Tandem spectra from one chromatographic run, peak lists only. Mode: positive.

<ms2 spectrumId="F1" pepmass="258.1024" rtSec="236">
<mz>105.0337 106.0362 154.0778 160.9899 163.0750 164.0794 166.0570 173.0482 177.0694 179.0019 185.0703 191.0607 197.0127 197.0842 198.0165 206.0894 209.0659 215.0237 216.0263 233.0340 255.0542 258.1012</mz>
<height>16 4 3 6 17 21 7 4 3 17 3 10 46 34 5 19 4 67 5 5 4 100</height>
</ms2>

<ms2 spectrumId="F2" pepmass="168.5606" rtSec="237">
<mz>81.0728 83.0825 84.9633 105.0319 112.9891 115.0084 125.9878 126.9998 130.0662 130.9822 148.0480 148.9902 151.0276 151.0950 157.0499 165.0479 166.0577 167.0597</mz>
<height>6 7 9 100 5 15 6 9 7 9 7 7 10 8 32 7 47 9</height>
</ms2>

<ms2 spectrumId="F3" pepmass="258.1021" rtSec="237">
<mz>105.0332 106.0369 112.9880 117.0908 136.0646 145.0724 160.9918 163.0758 164.0814 179.0023 191.0599 197.0132 197.0835 198.0167 206.0890 209.0702 215.0232 216.0294 218.0891 239.1214 240.1334 258.1029</mz>
<height>23 6 5 4 3 4 9 20 22 23 6 45 30 5 7 8 63 5 3 4 3 100</height>
</ms2>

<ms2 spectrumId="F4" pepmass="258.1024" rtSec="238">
<mz>105.0341 117.0004 117.0903 118.0938 145.0709 160.9916 163.0763 164.0790 179.0018 197.0140 197.0844 198.0145 206.0269 206.0876 209.0664 215.0230 216.0289 233.0353 234.0353 239.1280 240.1293 258.1040</mz>
<height>28 4 8 7 10 10 42 27 23 36 26 4 4 14 10 66 4 4 4 4 4 100</height>
</ms2>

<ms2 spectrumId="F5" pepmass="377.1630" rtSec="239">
<mz>145.0704 160.9916 179.0017 180.0781 197.0123 197.0858 206.0163 206.0873 209.0644 210.0310 215.0228 253.1055 257.7427 258.1025 258.7108 259.1081 260.1055 295.0889 313.0983 375.0579 375.1826 375.2135</mz>
<height>4 5 4 2 5 4 2 3 4 2 8 1 2 100 2 5 3 13 5 2 2 2</height>
</ms2>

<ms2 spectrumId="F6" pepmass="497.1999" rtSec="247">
<mz>131.0909 133.1018 142.0603 165.0935 175.1135 197.0168 235.0550 253.1454 259.0949 260.0953 261.1101 262.1203 293.1768 360.1392 365.1892 378.1547 422.2936 432.8427 437.1842 494.2462 494.2981 497.1976</mz>
<height>4 4 3 4 4 3 3 3 100 11 44 6 4 4 4 4 3 4 4 4 4 52</height>
</ms2>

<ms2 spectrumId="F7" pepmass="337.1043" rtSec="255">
<mz>166.1360 226.1569 335.1760 337.1053</mz>
<height>1 4 1 100</height>
</ms2>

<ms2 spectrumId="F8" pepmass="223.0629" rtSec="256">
<mz>85.0647 105.0381 115.0526 119.0900 135.0643 144.9897 165.0924 167.0233 180.0773 191.0006 194.0803 195.0578 202.0993 204.0525 207.0349 208.0170 209.0145 211.0110 214.9804 215.0274 221.1592 223.0644</mz>
<height>12 8 8 6 10 11 8 6 7 7 11 8 8 12 14 9 89 15 10 7 8 100</height>
</ms2>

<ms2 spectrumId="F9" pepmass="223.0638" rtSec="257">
<mz>139.1090 159.9684 162.0300 176.1167 178.0226 178.9680 179.0729 183.0947 188.9854 197.9745 198.0089 207.0339 209.0065 210.0182 211.1069 223.0649</mz>
<height>6 9 8 9 8 5 15 13 5 8 6 25 10 15 9 100</height>
</ms2>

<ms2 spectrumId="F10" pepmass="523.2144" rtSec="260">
<mz>143.0837 149.0634 157.1053 173.0852 183.1377 201.1297 245.0566 257.0644 285.1518 303.0278 340.0204 363.6720 364.1701 366.1639 403.1726 411.0594 459.1409 463.1828 464.2028 521.2733 521.3506 523.2191</mz>
<height>19 9 16 8 9 19 18 7 7 7 7 9 8 10 8 8 8 15 17 18 33 100</height>
</ms2>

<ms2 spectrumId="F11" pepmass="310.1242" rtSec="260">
<mz>82.9902 100.0217 105.0334 116.0166 116.0583 118.0327 148.1021 166.9170 166.9563 167.9594 177.1276 184.9682 198.0039 223.0206 224.0253 254.0588 256.0551 266.1882 279.0774 291.1992 293.2112 310.1214</mz>
<height>3 36 6 12 4 36 3 4 100 5 3 11 8 13 4 14 4 3 10 6 9 22</height>
</ms2>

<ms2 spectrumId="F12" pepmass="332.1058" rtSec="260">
<mz>105.0348 120.9663 121.0315 140.0127 149.0200 149.0596 150.0477 150.0641 151.0672 153.1335 177.0303 180.0698 189.0901 195.0416 205.0937 209.0345 253.1045 314.1963 315.1312 318.0764 319.3349 332.1067</mz>
<height>6 4 3 16 3 100 4 11 4 3 10 3 3 4 3 3 4 3 3 3 3 50</height>
</ms2>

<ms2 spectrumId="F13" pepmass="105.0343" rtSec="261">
<mz>77.0379 105.0334</mz>
<height>23 100</height>
</ms2>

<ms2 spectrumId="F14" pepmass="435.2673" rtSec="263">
<mz>85.0647 95.0474 98.0569 145.1032 151.1146 164.9292 178.1353 193.1198 215.0235 219.1771 237.0983 241.0819 245.1406 249.1140 270.2412 285.0569 298.1220 323.1466 343.1246 395.1278 433.2512 435.2716</mz>
<height>8 8 9 8 9 7 7 8 10 7 13 8 14 8 10 7 9 11 9 11 33 100</height>
</ms2>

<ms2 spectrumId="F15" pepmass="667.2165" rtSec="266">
<mz>165.0559 238.1038 298.1941 315.6562 336.8266 337.0589 337.1037 338.1078 339.1104 350.9555 353.0392 353.1003 353.2348 354.1028 355.1018 519.5150 585.6025 664.3769</mz>
<height>1 1 1 1 1 2 45 9 2 1 3 100 2 18 2 1 1 1</height>
</ms2>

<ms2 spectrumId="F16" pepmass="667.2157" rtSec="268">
<mz>163.0762 229.0721 254.9536 337.0462 337.1043 337.2056 338.1153 339.1039 353.1001 353.1660 353.2049 354.1062 355.0992 355.1668 364.2213 366.6659 398.1886 405.1102 441.6833 447.8764 513.2490 638.9177</mz>
<height>2 2 2 3 54 2 9 2 100 2 2 20 2 2 2 2 2 2 2 2 2 2</height>
</ms2>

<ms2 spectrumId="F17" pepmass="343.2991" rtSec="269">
<mz>77.0377 105.0331 149.1322 153.0930 163.0482 163.0762 164.0773 171.0385 183.1787 187.1135 197.0124 203.1445 215.0076 238.9093 240.2328 241.2391 247.0947 262.9701 267.0467 275.1131 281.2075 334.1074</mz>
<height>2 29 2 2 6 67 2 2 7 2 2 2 2 2 100 20 2 2 2 2 2 3</height>
</ms2>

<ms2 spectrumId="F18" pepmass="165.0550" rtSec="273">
<mz>84.9597 100.0126 107.0121 111.0466 121.0291 123.0769 124.0868 148.0900 152.0394 154.0319 161.0700 163.0769 165.0560</mz>
<height>3 5 6 6 24 10 3 8 6 9 5 4 100</height>
</ms2>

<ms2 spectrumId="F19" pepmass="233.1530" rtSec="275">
<mz>101.0615 121.0648 137.0232 143.0042 159.1155 161.0551 169.1648 175.0812 200.0747 205.1169 209.0453 211.9423 215.0005 233.1508</mz>
<height>9 7 7 8 7 5 9 8 11 5 6 7 5 100</height>
</ms2>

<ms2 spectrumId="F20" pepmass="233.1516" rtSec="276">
<mz>105.0345 107.0799 137.0549 151.0713 178.9943 185.0511 187.1113 192.1211 209.0682 215.0177 219.0641 233.1523</mz>
<height>12 9 10 11 12 12 10 8 8 12 9 100</height>
</ms2>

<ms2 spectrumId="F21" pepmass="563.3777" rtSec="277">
<mz>125.0588 153.0941 195.1726 213.1075 221.1181 269.1323 279.0661 337.1039 356.1039 408.1908 413.0393 415.2317 418.1464 421.1552 432.2828 433.1550 464.2934 489.6871 510.4543 543.3474 561.3400 563.3769</mz>
<height>3 3 3 3 4 3 3 3 3 3 4 4 4 3 4 3 3 3 3 3 8 100</height>
</ms2>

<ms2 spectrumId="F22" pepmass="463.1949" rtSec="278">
<mz>85.0674 133.9768 137.0182 143.0829 149.0580 149.0984 207.1392 225.0971 234.1408 253.1182 264.1297 268.1261 347.1066 348.1182 362.2731 364.1666 380.2139 445.2241 445.3003 460.3079 461.2643 463.1931</mz>
<height>3 3 3 3 4 3 3 3 3 3 3 3 20 3 6 2 2 5 3 3 7 100</height>
</ms2>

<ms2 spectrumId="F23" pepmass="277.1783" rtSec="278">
<mz>83.0911 135.1164 149.0957 150.0596 156.0624 161.1338 170.0822 172.9520 175.0775 204.9229 213.0475 225.1354 227.8671 228.1398 239.0963 241.0808 248.0435 254.9471 255.0872 266.0677 266.1585 277.1790</mz>
<height>4 4 3 4 4 3 3 3 3 3 3 10 4 4 3 3 4 3 3 4 3 100</height>
</ms2>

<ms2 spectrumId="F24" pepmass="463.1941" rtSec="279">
<mz>81.0413 123.0349 161.0634 173.0537 219.1794 232.9294 233.0826 234.0819 243.0820 281.1290 284.1706 302.1381 316.1484 347.1134 348.1152 362.2684 363.2642 373.2305 417.0767 443.2649 446.2790 463.1917</mz>
<height>4 4 5 4 17 5 9 4 5 4 4 4 4 15 5 10 4 4 4 6 4 100</height>
</ms2>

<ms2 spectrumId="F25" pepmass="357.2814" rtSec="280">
<mz>99.0450 105.0660 117.0518 119.0839 131.0869 149.0822 150.1326 161.1355 163.0748 164.1495 203.1799 217.1974 247.1706 249.1830 275.1984 277.0659 287.1068 306.1708 321.2573 340.2541 355.2864 357.2799</mz>
<height>6 10 8 8 11 7 7 19 15 7 9 8 10 13 12 7 7 9 9 9 20 100</height>
</ms2>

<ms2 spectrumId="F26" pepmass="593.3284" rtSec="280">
<mz>124.0760 129.0685 168.0176 179.0952 180.1018 181.1069 277.1810 287.0047 303.1200 303.1709 304.1667 311.9168 343.1635 344.1716 365.1422 439.2857 468.2516 469.2649 496.2520 590.3235 591.3428 593.3295</mz>
<height>20 10 6 7 96 7 9 7 6 100 11 8 8 9 8 6 14 8 6 7 6 30</height>
</ms2>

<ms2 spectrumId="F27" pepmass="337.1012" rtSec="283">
<mz>83.0468 215.1847 226.1558 233.0759 237.0678 269.1317 290.1648 300.6905 318.2469 320.2089 321.2152 327.1364 335.2228 337.1045</mz>
<height>1 1 1 1 1 1 1 1 1 1 1 1 10 100</height>
</ms2>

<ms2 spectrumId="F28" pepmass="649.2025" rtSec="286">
<mz>110.8752 149.0604 150.0659 171.1061 193.1210 218.2597 227.1442 297.1582 334.1023 335.0940 335.2179 336.0952 337.1055 337.2402 338.1102 339.1144 365.1361 387.0899 435.2339 521.1953 527.2284 647.3984</mz>
<height>1 1 1 1 1 1 1 1 1 11 3 3 100 1 22 3 1 1 1 1 2 2</height>
</ms2>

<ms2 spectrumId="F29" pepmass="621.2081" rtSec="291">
<mz>89.0612 112.0273 114.0179 167.0686 206.0887 227.1289 250.9287 306.1395 307.0941 308.0980 309.0837 310.1118 336.3551 337.0226 337.1024 338.1051 471.0475 481.4395 560.9955 615.3082 617.1013 619.3738</mz>
<height>4 4 4 4 4 4 4 5 100 25 4 4 4 5 19 9 4 4 4 4 4 7</height>
</ms2>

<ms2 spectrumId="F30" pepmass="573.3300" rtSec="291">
<mz>85.0662 121.0621 125.0960 149.0597 153.1008 194.0918 227.1282 245.1396 254.1294 261.1078 262.1076 314.6580 335.0932 335.2188 337.1038 338.1124 346.8935 365.1373 366.1423 369.2387 417.2439 535.2329</mz>
<height>11 10 10 10 16 10 14 17 11 69 17 11 10 10 100 19 10 47 12 12 10 11</height>
</ms2>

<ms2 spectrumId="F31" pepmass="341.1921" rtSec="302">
<mz>98.9832 105.0347 133.1012 149.0610 153.0236 163.0743 164.0746 166.0810 179.0686 189.1148 215.0621 244.0402 256.0001 260.0172 276.1242 283.8334 298.1278 299.1915 318.9887 339.0531 339.1077 341.1935</mz>
<height>5 18 5 6 5 100 10 6 5 6 6 6 8 6 6 6 8 5 6 5 45 28</height>
</ms2>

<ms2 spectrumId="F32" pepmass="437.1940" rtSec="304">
<mz>99.1104 107.0843 125.0963 151.0226 153.0906 167.1093 173.0235 177.0961 251.0851 277.0731 291.2331 295.1224 302.8067 321.1479 348.8719 352.2491 361.0363 380.9703 403.9725 413.0848 435.2679 437.1966</mz>
<height>7 7 6 7 5 6 6 7 5 5 7 5 6 6 5 6 6 7 11 6 12 100</height>
</ms2>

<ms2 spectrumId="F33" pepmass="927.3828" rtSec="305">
<mz>121.0637 195.1182 305.1890 365.2106 486.2594 567.2508 627.2672 675.4986 679.9798 687.2950 747.3300 807.3309 808.3280 867.3728 868.3306 868.3716 869.3849 869.8572 923.0081 924.0129 925.0221 927.3835</mz>
<height>4 5 7 7 4 5 4 5 5 15 5 10 7 21 8 6 4 4 65 27 7 100</height>
</ms2>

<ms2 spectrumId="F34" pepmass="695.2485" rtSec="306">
<mz>161.1001 265.0272 283.0846 301.0950 337.1030 337.2308 338.1039 348.0766 361.2203 365.1364 379.2212 381.1294 381.2917 382.1347 383.1357 387.2083 399.2125 409.1921 527.3210 586.5647 595.2714 693.3536</mz>
<height>3 2 2 3 30 2 5 4 3 7 5 100 3 28 3 3 3 2 3 3 3 3</height>
</ms2>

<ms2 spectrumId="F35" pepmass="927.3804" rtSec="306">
<mz>95.0836 131.0882 154.0752 165.0703 193.1028 247.1460 305.1898 306.1924 365.2090 387.2161 425.2328 507.2346 626.2822 807.3441 808.3361 867.3633 868.3446 868.5804 869.3803 923.0130 924.0317 927.3852</mz>
<height>4 7 5 4 7 4 5 4 7 4 5 5 4 7 9 30 8 5 4 33 10 100</height>
</ms2>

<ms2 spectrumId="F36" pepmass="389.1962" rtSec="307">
<mz>85.0320 149.0645 163.0745 221.1593 222.1113 227.0657 228.1359 240.1026 243.1255 261.1129 271.0084 297.0128 305.1281 311.1211 320.1625 334.7878 338.2929 341.2429 365.0279 377.1124 387.2057 389.1963</mz>
<height>6 6 10 6 8 6 6 7 6 7 6 6 6 8 6 8 9 8 6 11 8 100</height>
</ms2>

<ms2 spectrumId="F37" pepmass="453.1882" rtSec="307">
<mz>124.9397 173.0982 177.0912 184.0715 201.1635 244.1219 245.0471 276.9745 285.1116 298.1342 335.2431 367.1742 391.6984 407.0399 416.2849 433.2651 447.1196 450.4793 451.0512 451.2654 451.3216 453.1893</mz>
<height>6 5 5 5 5 4 4 4 4 4 5 4 4 5 4 6 4 4 6 5 5 100</height>
</ms2>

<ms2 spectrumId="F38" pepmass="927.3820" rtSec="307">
<mz>141.0683 195.1157 247.9314 319.9272 365.2151 493.0260 505.0002 507.2327 567.2717 613.7579 687.2993 717.4503 747.3358 790.9987 807.3342 867.3627 867.4113 868.3726 869.3596 923.0129 924.0075 927.3817</mz>
<height>4 4 4 4 5 3 3 5 3 4 9 3 9 7 9 19 7 7 6 41 15 100</height>
</ms2>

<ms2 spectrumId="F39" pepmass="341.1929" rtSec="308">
<mz>105.0168 105.0342 113.0949 143.9504 163.0763 164.0783 168.1116 171.0848 173.0650 197.0172 199.1021 218.1112 239.1601 245.1051 263.0862 285.1333 295.0844 306.1770 325.2471 332.7128 339.1089 341.1970</mz>
<height>6 25 5 5 100 5 6 8 9 5 5 5 7 6 6 5 5 5 5 6 27 80</height>
</ms2>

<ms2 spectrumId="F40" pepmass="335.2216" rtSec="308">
<mz>89.0224 89.0657 95.0877 105.0333 107.0816 110.1071 149.0614 150.0635 179.0130 179.0614 179.1464 184.9929 187.1331 193.0473 205.1185 285.0688 295.0806 301.1993 319.2814 327.9887 333.2106 335.2179</mz>
<height>4 5 4 3 6 5 26 18 6 4 6 5 3 5 4 5 5 5 4 4 6 100</height>
</ms2>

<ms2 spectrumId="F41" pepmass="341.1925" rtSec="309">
<mz>95.0494 105.0337 133.0945 136.9957 149.0927 158.9981 163.0755 177.1669 221.1157 235.1635 241.1989 269.1361 273.2140 279.2108 285.1357 321.2578 322.2619 339.0744 339.1125 339.1870 339.2647 341.1960</mz>
<height>4 8 3 3 5 5 75 5 4 4 4 5 4 4 5 6 8 3 16 3 30 100</height>
</ms2>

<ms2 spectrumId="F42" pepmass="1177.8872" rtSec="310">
<mz>149.1329 161.1301 163.1477 175.1477 195.1379 201.1661 215.1784 221.1540 247.1694 275.1960 339.2693 357.2794 358.2838 359.2856 375.2876 376.2955 749.5742 767.5897 785.5928 786.5953 787.5981</mz>
<height>1 1 1 3 2 1 2 1 2 2 2 100 24 3 10 3 2 1 28 16 4</height>
</ms2>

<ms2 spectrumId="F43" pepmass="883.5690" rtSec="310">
<mz>135.1175 161.1334 163.1490 195.1391 215.1848 243.2109 249.1883 257.2236 339.2733 340.2775 357.2802 358.2822 359.2810 375.2887 376.2969 377.3013 473.2661 491.2783 492.2848 785.5967 786.5799 879.4849</mz>
<height>4 5 3 8 4 4 4 5 7 4 100 22 4 27 4 4 4 46 7 9 3 4</height>
</ms2>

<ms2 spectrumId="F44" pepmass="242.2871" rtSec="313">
<mz>83.0513 83.0848 93.0734 97.1009 113.1340 117.0268 137.0563 178.9197 198.9612 215.1779 242.2851</mz>
<height>4 4 6 7 6 4 5 5 3 3 100</height>
</ms2>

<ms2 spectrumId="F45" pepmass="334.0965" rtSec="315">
<mz>105.0337 149.0598 150.0632 179.0022 197.0118 215.0235 334.0965</mz>
<height>9 100 14 1 2 3 16</height>
</ms2>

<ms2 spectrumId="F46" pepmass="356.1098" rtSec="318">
<mz>83.0866 95.0488 95.0849 105.0325 135.1152 149.0597 149.1317 150.0608 175.1467 197.0094 203.1421 208.0699 211.1501 215.0228 215.1831 221.1542 229.2044 243.2122 285.0648 311.0838 313.3036 356.1100</mz>
<height>3 3 3 13 3 100 3 3 3 8 3 3 4 5 5 5 3 4 4 5 3 48</height>
</ms2>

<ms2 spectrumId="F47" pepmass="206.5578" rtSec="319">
<mz>95.0502 105.0334 106.0378 125.0922 135.0804 150.9819 160.9916 164.9585 165.0903 165.1151 166.0943 166.1128 168.9950 178.9984 186.0483 186.1067 192.9922 195.0474 196.1246 197.0123 199.0001 204.0558</mz>
<height>3 100 7 3 2 5 6 2 2 10 2 3 4 6 2 3 2 15 3 16 2 28</height>
</ms2>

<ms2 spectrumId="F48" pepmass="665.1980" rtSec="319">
<mz>97.0644 149.0585 248.9791 299.1572 302.1339 334.1046 337.1033 337.2069 338.1076 342.0761 350.1681 351.0819 351.1339 352.1266 353.0796 354.0762 355.2205 373.2207 391.2347 567.2549 662.4149 663.3738</mz>
<height>2 4 2 2 1 1 100 2 18 1 2 6 3 1 18 2 3 8 4 1 2 3</height>
</ms2>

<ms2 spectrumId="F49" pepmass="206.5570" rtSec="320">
<mz>77.0407 83.0865 95.0477 105.0322 106.0366 124.0735 124.9944 132.9641 133.0961 135.1160 148.0876 150.9842 161.9932 165.1152 179.0040 182.9994 183.0724 186.0498 195.0516 196.1166 197.0131 204.0542</mz>
<height>5 7 10 100 14 6 6 4 5 7 13 9 11 42 20 5 6 11 31 4 36 15</height>
</ms2>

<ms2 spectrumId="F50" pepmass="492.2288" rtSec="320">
<mz>105.0345 149.0598 150.0633 179.0021 197.0139 215.0237 267.0557 285.0648 334.0967 335.1002 336.0949 345.0678 371.0816 389.0865 475.1073</mz>
<height>10 19 3 3 4 4 1 2 100 12 3 2 3 4 6</height>
</ms2>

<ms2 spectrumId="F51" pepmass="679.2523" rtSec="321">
<mz>109.0913 149.0566 178.9980 240.1949 245.2271 263.2413 337.0673 337.1058 338.1068 355.2701 361.2316 362.2392 363.1212 365.1371 365.2467 366.1393 367.1470 391.0824 474.0543 486.0824 523.7451 677.4501</mz>
<height>1 2 1 2 3 5 5 46 11 2 3 1 4 100 1 23 2 1 1 2 1 4</height>
</ms2>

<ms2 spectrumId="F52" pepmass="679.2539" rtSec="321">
<mz>115.0470 243.0971 247.0969 263.0837 263.2395 337.1034 337.1691 338.1068 339.1093 355.2871 356.2783 363.1260 363.1774 363.2012 365.1363 366.0854 366.1400 367.1538 389.7271 426.1635 676.4304 677.4457</mz>
<height>1 1 1 1 2 53 1 14 2 3 2 2 2 1 100 2 26 3 1 1 1 4</height>
</ms2>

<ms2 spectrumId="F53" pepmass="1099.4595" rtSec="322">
<mz>117.0707 145.1035 181.1121 373.0708 417.2451 418.2581 435.2817 445.0223 453.1769 477.2612 537.2861 558.7307 619.2926 620.2816 739.3431 799.3557 979.4279 981.4186 1039.3381 1039.4211 1040.4177 1099.4576</mz>
<height>6 4 4 5 5 4 4 4 4 5 4 4 4 4 6 4 4 4 4 13 4 100</height>
</ms2>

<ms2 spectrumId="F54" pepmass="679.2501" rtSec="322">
<mz>149.0549 216.8125 224.0802 263.2395 311.2124 337.1062 338.1085 339.1157 349.2119 353.2070 363.1275 365.1368 365.2316 366.1380 367.1455 367.1802 389.2097 461.2299 562.3118 567.3198 677.3602 677.4422</mz>
<height>2 1 1 1 1 44 11 1 1 1 2 100 1 19 3 2 1 1 2 1 3 3</height>
</ms2>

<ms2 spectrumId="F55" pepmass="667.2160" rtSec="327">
<mz>105.0323 137.0934 150.0600 177.1297 233.0790 337.0529 337.1052 337.2321 338.1095 339.1120 339.2462 351.2169 352.2317 353.0975 354.1032 355.2107 373.1655 373.2272 391.2309 443.2076 664.3214 665.3492</mz>
<height>1 2 1 1 9 3 100 3 17 3 6 3 2 9 3 2 1 15 4 2 2 3</height>
</ms2>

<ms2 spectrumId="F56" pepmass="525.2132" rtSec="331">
<mz>105.0324 127.1489 149.0593 155.0163 159.0135 184.1452 209.1195 225.1160 253.1500 261.1076 261.1492 261.2034 265.1921 269.0794 321.1138 331.0397 381.1531 385.2534 409.1219 490.3265 494.0681 502.2561</mz>
<height>48 29 77 30 32 30 31 34 79 48 49 31 29 44 29 52 31 37 100 30 52 38</height>
</ms2>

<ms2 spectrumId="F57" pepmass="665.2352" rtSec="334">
<mz>149.0584 155.0960 165.0956 200.9395 261.1132 335.1335 337.0312 337.1062 337.7622 338.1107 339.1134 351.0518 351.1214 351.9631 352.1266 353.1282 480.9591 570.0198 603.5698 651.1647 663.3337 663.4083</mz>
<height>1 1 1 1 1 2 1 47 1 9 2 1 100 1 22 2 1 1 1 1 3 2</height>
</ms2>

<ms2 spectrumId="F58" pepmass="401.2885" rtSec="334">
<mz>105.0319 136.9363 163.0732 163.1269 164.0468 165.1923 173.1224 215.0103 222.0754 226.9851 237.0717 261.0840 262.2866 263.0736 320.2728 338.0342 345.1383 352.9660 355.1261 359.1525 399.3090 401.2881</mz>
<height>3 2 2 2 2 2 1 2 1 2 2 2 1 2 2 2 2 2 1 2 4 100</height>
</ms2>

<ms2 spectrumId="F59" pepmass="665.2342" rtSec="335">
<mz>225.0410 256.1806 335.1263 337.0141 337.0559 337.1060 337.2390 338.1086 339.1126 349.2086 351.1208 352.1241 353.1290 365.1515 663.3468</mz>
<height>1 1 3 1 3 89 2 12 3 1 100 17 5 1 4</height>
</ms2>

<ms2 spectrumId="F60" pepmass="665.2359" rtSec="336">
<mz>133.0832 335.1260 337.1045 338.1079 339.1101 351.0598 351.1202 352.1232 353.1234 353.1917 477.2465 483.0663 663.4261</mz>
<height>1 2 77 18 2 1 100 15 3 1 1 1 3</height>
</ms2>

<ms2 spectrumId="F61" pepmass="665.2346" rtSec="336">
<mz>105.1109 124.0771 133.0857 144.0769 166.0919 168.1078 177.1120 224.0275 239.1526 335.1247 337.1039 338.1077 351.1198 352.1249 353.1220 371.2106 392.2073 394.2122 644.3605 661.4196 661.8698 663.4299</mz>
<height>1 1 5 1 1 1 4 1 2 3 100 19 91 25 4 2 2 2 1 2 2 9</height>
</ms2>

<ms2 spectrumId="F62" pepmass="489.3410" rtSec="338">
<mz>133.0938 135.0825 139.0759 149.0932 161.0889 163.0807 164.9302 219.2128 231.0226 235.0843 245.1363 279.1941 353.1609 357.0990 382.6907 423.8445 432.7708 434.3179 453.3326 467.3065 487.2641 489.3383</mz>
<height>4 4 4 3 4 4 3 4 5 4 4 4 4 4 4 4 4 4 5 7 6 100</height>
</ms2>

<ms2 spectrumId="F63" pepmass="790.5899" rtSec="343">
<mz>95.0505 117.0907 149.0959 275.1670 325.2273 337.1040 372.1909 407.9512 411.2526 449.9660 478.2643 495.0105 499.1213 502.3016 532.7231 693.3379 709.7526 731.3964 770.4389 775.4254 787.2475 790.5946</mz>
<height>32 35 42 38 35 100 33 47 35 35 34 51 35 40 35 38 34 38 38 40 44 79</height>
</ms2>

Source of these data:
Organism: Homo sapiens
Instrument: maXis
Sample: material: feces
Project: Danone fermentation study
